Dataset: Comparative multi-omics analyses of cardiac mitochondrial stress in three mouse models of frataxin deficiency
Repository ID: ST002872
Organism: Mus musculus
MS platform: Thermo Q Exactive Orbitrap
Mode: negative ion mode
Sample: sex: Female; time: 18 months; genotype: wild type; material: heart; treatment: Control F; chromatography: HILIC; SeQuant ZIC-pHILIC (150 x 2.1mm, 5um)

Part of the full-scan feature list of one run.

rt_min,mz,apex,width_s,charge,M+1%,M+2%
7.95,243.062,1.9e5,16,-,-,-
7.97,89.024,9.3e7,5,-,-,-
7.97,117.019,1.4e6,13,-,-,-
8.05,221.012,3.4e5,16,-,-,-
8.07,186.045,1.8e6,20,1,8,25
8.07,89.021,1.7e6,12,-,-,-
8.07,89.021,7.9e5,11,-,-,-
8.07,89.140,2.5e5,9,-,-,-
8.09,201.038,1.3e6,17,1,8,-
8.09,89.048,3.7e5,6,-,-,-
8.11,103.040,3.3e6,24,-,-,-
8.11,89.047,7.8e5,9,-,-,-
8.11,307.035,3.9e5,16,1,14,-
8.11,127.015,3.5e5,193,-,-,-
8.11,124.007,1.9e5,6,-,-,-
8.13,179.056,1.1e6,15,1,7,-
8.13,277.024,5.4e5,21,-,-,-
8.13,125.001,5.1e5,18,-,-,-
8.15,89.024,3.5e8,19,1,4,1
8.15,207.051,3.0e5,30,-,-,-
8.17,187.042,7.1e6,21,-,-,-
8.17,109.004,3.2e6,7,-,-,-
8.17,171.027,7.8e5,24,-,-,-
8.17,247.013,5.7e5,26,-,-,-
8.19,87.009,1.1e6,120,-,-,-
8.19,89.033,2.9e5,18,-,-,-
8.19,89.016,2.7e5,10,-,-,-
8.19,89.140,2.5e5,11,-,-,-
8.19,89.031,2.0e5,11,-,-,-
8.21,71.014,2.3e5,21,-,-,-
8.21,115.021,2.0e5,28,-,-,-
8.23,89.027,2.5e6,19,1,10,-
8.23,89.003,9.4e5,5,-,-,-
8.23,89.047,8.1e5,5,-,-,-
8.23,112.999,5.1e5,472,-,-,-
8.23,88.910,3.5e5,19,-,-,-
8.25,122.025,3.4e5,183,-,-,-
8.27,117.019,1.4e6,12,-,-,-
8.27,112.051,8.3e5,27,-,-,-
8.29,134.895,2.9e5,73,-,-,-
8.31,165.077,5.3e5,13,1,7,-
8.31,182.049,2.5e5,13,-,-,-
8.33,151.026,3.3e5,4,-,-,-
8.37,116.072,5.1e6,16,1,5,1
8.39,89.024,1.4e8,9,-,-,-
8.39,109.004,3.6e6,77,-,-,-
8.39,151.015,1.6e6,112,-,-,-
8.41,114.056,1.9e6,15,1,5,-
8.41,254.015,1.9e6,28,1,7,-
8.43,253.031,2.3e5,33,-,-,-
8.45,282.084,3.6e5,16,-,-,-
8.47,146.966,7.7e5,21,-,-,-
8.50,236.004,6.6e5,28,-,-,-
8.52,152.002,3.0e5,15,-,-,-
8.52,151.061,2.4e5,18,-,-,-
8.54,222.134,2.1e5,17,-,-,-
8.58,151.026,3.7e6,22,1,6,-
8.58,214.022,3.7e5,18,1,7,-
8.60,287.161,5.2e5,13,1,15,-
8.60,89.002,2.1e5,7,-,-,-
8.64,89.002,2.0e5,11,-,-,-
8.68,89.024,6.1e7,18,-,-,-
8.74,124.007,9.0e5,5,-,-,-
8.76,130.087,5.9e5,71,-,-,-
8.78,127.001,3.1e5,67,-,-,-
8.82,146.082,2.3e6,16,1,6,-
8.82,226.012,2.2e5,21,-,-,-
8.82,218.140,2.1e5,15,1,14,-
8.84,220.119,4.8e6,15,1,10,1
8.84,117.019,1.6e6,34,-,-,-
8.84,206.103,8.5e5,13,1,9,-
8.84,122.025,3.2e5,51,-,-,-
8.86,208.986,4.1e5,21,1,8,34
8.86,196.074,2.4e5,15,1,9,37
8.88,142.998,3.5e5,27,-,-,-
8.90,146.046,1.3e6,15,1,6,-
8.90,199.072,3.9e5,15,1,11,-
8.90,144.030,3.8e5,15,1,7,-
8.90,126.019,3.2e5,24,-,-,-
8.92,89.024,3.6e7,17,-,-,-
8.92,173.009,5.4e5,30,1,8,-
8.94,222.134,4.6e5,10,1,10,-
8.94,190.035,2.5e5,25,-,-,-
8.96,299.091,3.3e5,17,1,13,-
8.98,180.067,2.2e6,16,1,11,-
8.98,121.029,1.4e6,252,-,-,-
9.02,117.019,1.4e6,34,-,-,-
9.02,226.996,1.3e6,33,1,7,31
9.02,129.019,1.3e6,77,-,-,-
9.02,156.043,1.1e6,15,1,4,30
9.02,120.066,4.8e5,16,-,-,-
9.02,89.027,2.4e5,21,-,-,-
9.02,72.993,2.0e5,109,-,-,-
9.04,180.087,2.0e7,17,1,7,1
9.04,166.072,1.7e6,17,1,7,-
9.04,126.905,3.3e5,26,-,-,-
9.06,99.009,4.2e5,111,-,-,-
9.08,217.003,2.6e6,86,-,-,-
9.08,202.987,3.3e5,91,-,-,-
9.08,174.992,2.1e5,47,-,-,-
9.10,201.025,8.2e5,82,-,-,-
9.12,124.007,5.9e5,5,-,-,-
9.12,299.006,2.8e5,41,1,10,-
9.14,124.991,6.3e6,15,1,2,5
9.14,102.019,2.8e6,15,1,4,1
9.14,189.040,2.0e6,15,1,8,1
9.14,112.051,8.0e5,65,-,-,-
9.14,96.970,3.4e5,31,-,-,-
9.16,89.024,2.6e7,9,-,-,-
9.18,157.036,1.4e6,6,-,-,-
9.18,88.004,1.0e6,145,-,-,-
9.18,75.009,9.1e5,67,1,4,-
9.18,122.025,3.3e5,17,-,-,-
9.18,116.928,2.5e5,48,-,-,-
9.20,100.004,3.1e5,200,-,-,-
9.27,135.971,3.5e5,91,-,-,-
9.33,157.036,1.8e6,15,-,-,-
9.33,75.009,1.1e6,16,-,-,-
9.39,217.048,5.7e5,20,1,6,33
9.43,181.072,7.8e5,20,-,-,-
9.52,109.004,3.2e6,54,-,-,-
9.52,146.966,2.5e5,41,-,-,-
9.58,181.029,5.5e5,14,1,5,5
9.62,121.029,1.3e6,30,-,-,-
9.64,195.044,5.9e5,14,1,5,4
9.69,784.148,4.5e5,13,1,32,9
9.69,252.066,3.4e5,14,1,9,-
9.69,134.895,3.1e5,24,-,-,-
9.71,89.024,1.5e7,9,-,-,-
9.71,215.033,8.6e5,12,1,7,33
9.73,242.052,2.8e5,14,-,-,-
9.77,88.040,2.7e6,4,-,-,-
9.77,208.082,8.1e5,11,1,8,-
9.79,348.087,3.1e5,10,1,12,-
9.81,130.051,1.0e6,7,-,-,-
9.83,88.040,1.9e7,5,-,-,-
9.83,149.045,1.9e5,12,-,-,-
9.85,316.116,1.4e6,14,1,10,2
9.85,242.080,3.4e5,16,1,8,-
9.87,105.019,1.3e6,13,1,4,-
9.87,302.101,2.7e5,14,-,-,-
9.89,387.165,8.0e5,13,1,12,-
9.89,107.996,1.9e5,23,-,-,-
9.91,283.113,5.9e5,28,-,-,-
9.91,130.067,4.0e5,17,-,-,-
9.91,139.984,3.2e5,13,-,-,-
9.93,310.125,4.6e5,22,1,13,-
9.93,130.057,4.1e5,8,-,-,-
9.93,212.065,3.0e5,28,-,-,-
9.93,302.055,2.8e5,12,-,-,-
9.95,88.040,3.7e7,14,1,3,-
9.95,131.059,6.2e5,12,1,6,-
9.95,166.039,5.0e5,17,-,-,-
9.95,209.030,2.8e5,31,1,9,-
9.97,130.062,5.7e7,17,1,0,-
9.97,261.131,3.7e6,14,1,8,-
9.97,131.065,2.6e6,17,1,2,-
9.97,392.201,1.4e6,14,1,13,-
9.97,131.046,6.1e5,12,-,-,-
9.97,654.339,4.7e5,14,1,27,7
9.97,785.408,3.7e5,14,1,32,-
9.97,523.270,2.6e5,14,1,20,-
9.99,89.024,1.2e7,7,1,4,-
9.99,88.038,2.8e5,17,-,-,-
10.01,121.029,1.3e6,23,-,-,-
10.01,130.087,4.4e5,7,-,-,-
10.01,145.062,2.6e5,14,-,-,-
10.03,75.009,8.7e5,11,-,-,-
10.03,88.043,3.1e5,10,-,-,-
10.03,130.023,1.9e5,13,-,-,-
10.05,88.004,1.0e6,52,-,-,-
10.07,117.019,1.6e6,39,-,-,-
10.07,228.081,5.3e5,17,-,-,-
10.07,110.025,4.3e5,122,-,-,-
10.07,176.056,3.4e5,13,-,-,-
10.09,112.051,2.7e7,30,1,4,-
10.09,118.051,1.4e7,13,1,4,1
10.09,126.031,9.7e5,11,-,-,-
10.11,88.040,3.1e7,10,-,-,-
10.11,298.114,6.7e5,13,1,9,-
10.11,143.035,3.2e5,532,-,-,-
10.13,154.062,1.3e7,14,1,7,-
10.13,75.009,9.5e5,16,-,-,-
10.13,125.018,8.9e5,18,-,-,-
10.13,87.009,6.5e5,44,-,-,-
10.13,110.036,5.4e5,28,-,-,-
10.13,334.125,3.2e5,13,1,16,-
10.15,126.031,1.0e6,39,-,-,-
10.15,113.048,2.9e5,24,-,-,-
10.17,128.035,1.8e6,45,-,-,-
10.17,179.056,6.7e5,39,1,7,-
10.17,178.072,3.0e5,12,-,-,-
10.19,89.024,1.2e7,10,-,-,-
10.19,191.020,9.2e5,49,1,8,-
10.21,129.019,1.1e6,39,-,-,-
10.21,99.009,3.3e5,33,-,-,-
10.23,245.043,6.0e6,10,1,6,2
10.23,215.033,7.0e5,11,1,8,33
10.23,287.052,3.1e5,13,-,-,-
10.23,116.928,1.9e5,16,-,-,-
10.25,124.007,2.2e6,4,-,-,-
10.25,226.996,3.2e5,10,-,-,-
10.25,155.002,2.5e5,127,-,-,-
10.29,165.040,4.1e5,23,-,-,-
10.31,135.030,7.8e6,17,1,5,-
10.31,167.021,1.7e6,8,1,6,2
10.31,117.019,1.5e6,10,-,-,-
10.31,108.012,1.1e6,10,1,3,-
10.33,292.036,1.1e6,8,1,8,4
10.33,279.053,2.9e5,7,-,-,-
10.33,303.058,2.0e5,6,-,-,-
10.35,89.024,1.1e7,12,-,-,-
10.37,79.957,1.2e6,5,-,-,-
10.39,128.035,1.9e6,11,-,-,-
10.39,124.043,8.0e5,12,-,-,-
10.39,206.010,2.3e5,25,-,-,-
10.41,123.970,7.5e5,5,-,-,-
10.43,88.004,1.1e6,9,-,-,-
10.43,111.020,3.8e5,19,-,-,-
10.43,123.818,3.0e5,15,-,-,-
10.43,124.197,2.9e5,6,-,-,-
10.45,124.044,1.1e6,13,-,-,-
10.45,123.998,5.1e5,8,-,-,-
10.47,936.600,2.8e5,9,2,75,-
10.49,124.007,4.4e8,16,1,0,5
10.49,499.051,9.3e6,13,1,11,17
10.49,624.065,3.1e6,13,1,19,23
10.49,79.957,2.3e6,8,-,-,-
10.49,749.079,2.2e6,13,1,26,34
10.49,874.093,1.7e6,12,1,34,31
10.49,117.019,1.5e6,5,-,-,-
10.49,999.107,6.9e5,14,-,-,-
10.49,271.004,5.5e5,31,-,-,-
10.49,811.586,2.3e5,15,2,67,-
10.49,875.592,2.1e5,12,1,40,-
10.49,874.594,2.0e5,11,-,-,-
10.51,249.022,5.5e7,14,1,4,9
10.51,125.010,1.0e7,16,1,1,5
10.51,125.004,1.5e6,16,-,-,-
10.51,374.036,7.2e5,13,1,5,20
10.51,145.055,3.7e5,8,-,-,-
10.51,106.981,2.2e5,15,-,-,-
10.53,125.006,3.4e6,16,1,3,15
10.53,123.999,7.2e5,14,-,-,-
10.53,124.016,4.8e5,13,-,-,-
10.53,124.022,3.0e5,16,-,-,-
10.53,123.990,2.1e5,14,-,-,-
10.53,124.019,2.1e5,16,-,-,-
10.55,89.024,9.7e6,9,-,-,-
10.55,117.019,1.6e6,7,-,-,-
10.55,124.001,1.1e6,13,-,-,-
10.55,270.076,1.0e6,15,1,8,-
10.55,146.059,4.9e5,18,-,-,-
10.55,250.020,4.3e5,16,-,-,-
10.55,403.555,2.5e5,20,-,-,-
10.57,124.011,2.3e6,18,1,16,5
10.58,145.062,6.5e7,16,1,0,1
10.58,127.051,2.0e6,16,1,6,-
10.58,105.019,4.1e5,18,-,-,-
10.58,382.074,2.5e5,13,-,-,-
10.60,146.065,3.5e6,16,1,2,-
10.60,214.048,1.9e5,13,-,-,-
10.62,88.004,7.5e5,5,-,-,-
10.62,129.039,6.2e5,9,-,-,-
10.62,145.068,3.6e5,8,-,-,-
10.64,130.087,5.0e5,70,-,-,-
10.64,125.035,2.7e5,22,-,-,-
10.66,127.015,4.1e5,162,-,-,-
10.68,89.024,9.6e6,6,-,-,-
10.68,121.029,1.2e6,42,-,-,-
10.68,136.891,6.6e5,4,-,-,-
10.70,103.040,5.2e5,50,-,-,-
10.70,155.001,2.2e5,20,-,-,-
10.70,343.124,2.1e5,12,-,-,-
10.72,468.138,4.8e5,10,1,16,-
10.72,110.025,4.1e5,39,-,-,-
10.74,74.025,5.5e6,5,-,-,-
10.74,119.976,5.3e5,18,-,-,-
10.74,135.895,3.5e5,23,-,-,-
10.76,136.891,9.8e5,20,-,-,-
10.76,154.062,4.4e5,19,-,-,-
10.76,145.014,4.3e5,23,-,-,-
10.76,181.038,4.0e5,10,-,-,-
10.76,99.009,3.8e5,23,-,-,-
10.76,208.986,2.0e5,20,-,-,-
10.78,74.025,1.3e7,10,-,-,-
10.78,135.030,1.3e6,19,1,5,-
10.78,242.034,4.5e5,10,-,-,-
10.78,294.083,4.2e5,10,1,12,-
10.78,228.993,4.1e5,20,1,9,-
10.80,379.101,2.1e6,10,1,13,34
10.80,787.115,7.4e5,12,1,31,12
10.82,131.046,1.2e7,11,1,5,-
10.82,662.101,4.0e6,13,1,24,6
10.82,540.053,1.9e6,12,1,18,3
10.82,113.036,1.1e6,11,1,4,-
10.82,179.056,9.2e5,11,1,7,-
10.82,114.019,7.4e5,19,1,5,-
10.82,166.029,3.0e5,17,-,-,-
10.82,275.054,1.9e5,16,-,-,-
10.84,698.078,2.7e6,12,1,25,35
10.84,576.030,9.0e5,12,1,18,33
10.84,209.030,4.4e5,24,-,-,-
10.84,167.023,3.0e5,11,-,-,-
10.84,662.602,2.7e5,10,-,-,-
10.84,211.001,2.6e5,11,-,-,-
10.84,331.072,2.3e5,16,-,-,-
10.84,226.012,2.0e5,19,-,-,-
10.86,74.025,1.3e7,14,1,2,1
10.86,195.051,3.4e6,16,1,7,2
10.86,191.020,2.0e6,24,-,-,-
10.86,226.996,1.3e6,22,-,-,-
10.86,173.009,9.1e5,19,1,7,-
10.86,111.020,3.8e5,31,-,-,-
10.86,202.978,2.6e5,10,-,-,-
10.86,993.653,2.5e5,10,2,91,-
10.86,133.014,2.0e5,26,-,-,-
10.88,89.024,9.2e6,22,-,-,-
10.88,96.970,2.2e6,20,-,-,-
10.88,75.009,9.4e5,31,-,-,-
10.88,98.967,7.6e5,20,-,-,-
10.88,105.019,4.5e5,24,-,-,-
10.88,125.001,3.7e5,13,-,-,-
10.90,208.934,8.7e5,12,-,-,-
10.90,146.046,5.0e5,13,-,-,-
10.90,210.931,3.8e5,12,-,-,-
10.90,130.957,3.3e5,14,-,-,-
10.90,152.996,2.3e5,26,-,-,-
10.92,104.035,4.2e6,4,1,6,1
10.92,377.085,1.3e6,13,1,14,32
10.92,307.114,1.0e6,11,1,13,-
10.92,318.076,4.0e5,10,1,17,-
10.92,78.919,3.9e5,12,-,-,-
10.92,225.099,3.0e5,11,-,-,-
10.92,156.043,1.9e5,12,-,-,-
10.94,134.894,3.1e6,23,-,-,-
10.94,165.040,2.3e6,13,1,6,-
10.94,214.048,2.2e6,10,1,6,-
10.94,129.019,1.9e6,25,1,6,-
10.94,80.917,4.4e5,14,-,-,-
10.96,104.035,6.5e6,10,1,4,1
10.96,424.033,7.5e5,7,1,13,-
10.96,87.009,7.0e5,50,-,-,-
10.96,305.045,3.9e5,19,1,12,-
10.98,174.088,2.5e6,19,1,6,-
10.98,471.070,4.9e5,7,-,-,-
10.98,210.065,4.4e5,7,-,-,-
10.98,360.087,2.6e5,11,-,-,-
11.00,404.014,3.2e5,10,1,10,28
11.00,425.982,2.6e5,7,-,-,-
11.00,561.111,2.3e5,7,-,-,-
11.02,427.979,2.8e5,7,-,-,-
11.02,444.033,2.0e5,13,-,-,-
11.04,664.117,7.7e6,14,1,24,5
11.04,131.082,8.1e5,10,-,-,-
11.04,73.794,3.2e5,14,-,-,-
11.04,521.151,2.3e5,15,1,22,-
11.06,149.994,2.1e6,8,-,-,-
11.06,538.082,5.1e5,12,1,17,-
11.06,382.032,2.6e5,11,-,-,-
11.08,693.118,7.1e6,14,1,24,5
11.08,117.019,1.8e6,52,-,-,-
11.08,88.004,1.2e6,39,-,-,-
11.08,445.981,4.6e5,13,1,23,-
11.08,77.016,3.0e5,13,-,-,-
11.10,131.082,7.6e5,10,1,8,-
11.12,346.055,7.6e7,14,1,10,2
11.12,86.516,2.3e5,14,-,-,-
11.14,89.024,8.1e6,8,-,-,-
11.14,110.025,4.1e5,7,-,-,-
11.18,529.121,4.0e5,10,1,18,-
11.20,228.064,5.1e5,12,-,-,-
11.22,242.080,2.0e6,12,1,8,2
11.22,109.004,1.5e6,11,-,-,-
11.22,168.043,1.1e6,12,1,5,-
11.22,377.113,6.8e5,13,1,15,-
11.24,149.994,2.4e6,8,-,-,-
11.26,653.139,2.2e6,11,1,25,7
11.28,89.024,7.1e6,8,-,-,-
11.30,155.002,2.5e5,25,-,-,-
11.32,306.076,2.1e7,16,1,11,4
11.32,89.024,7.8e6,14,-,-,-
11.34,613.159,4.4e5,11,1,24,9
11.38,328.058,2.7e5,14,1,10,-
11.42,195.051,2.0e6,14,1,7,-
11.42,175.025,1.2e6,11,1,8,-
11.42,324.093,1.0e6,12,1,12,-
11.44,431.090,2.7e5,14,-,-,-
11.44,184.038,2.2e5,14,-,-,-
11.46,146.046,1.2e8,6,-,-,-
11.46,134.047,2.4e6,95,-,-,-
11.46,493.109,2.1e5,14,1,18,-
11.48,130.087,4.3e5,34,-,-,-
11.50,148.050,1.2e6,12,1,5,-
11.50,146.052,8.6e5,13,-,-,-
11.50,196.028,4.3e5,12,1,7,-
11.50,146.038,4.2e5,14,-,-,-
11.50,145.999,3.6e5,11,-,-,-
11.50,593.143,3.5e5,13,1,22,12
11.50,331.046,2.1e5,12,-,-,-
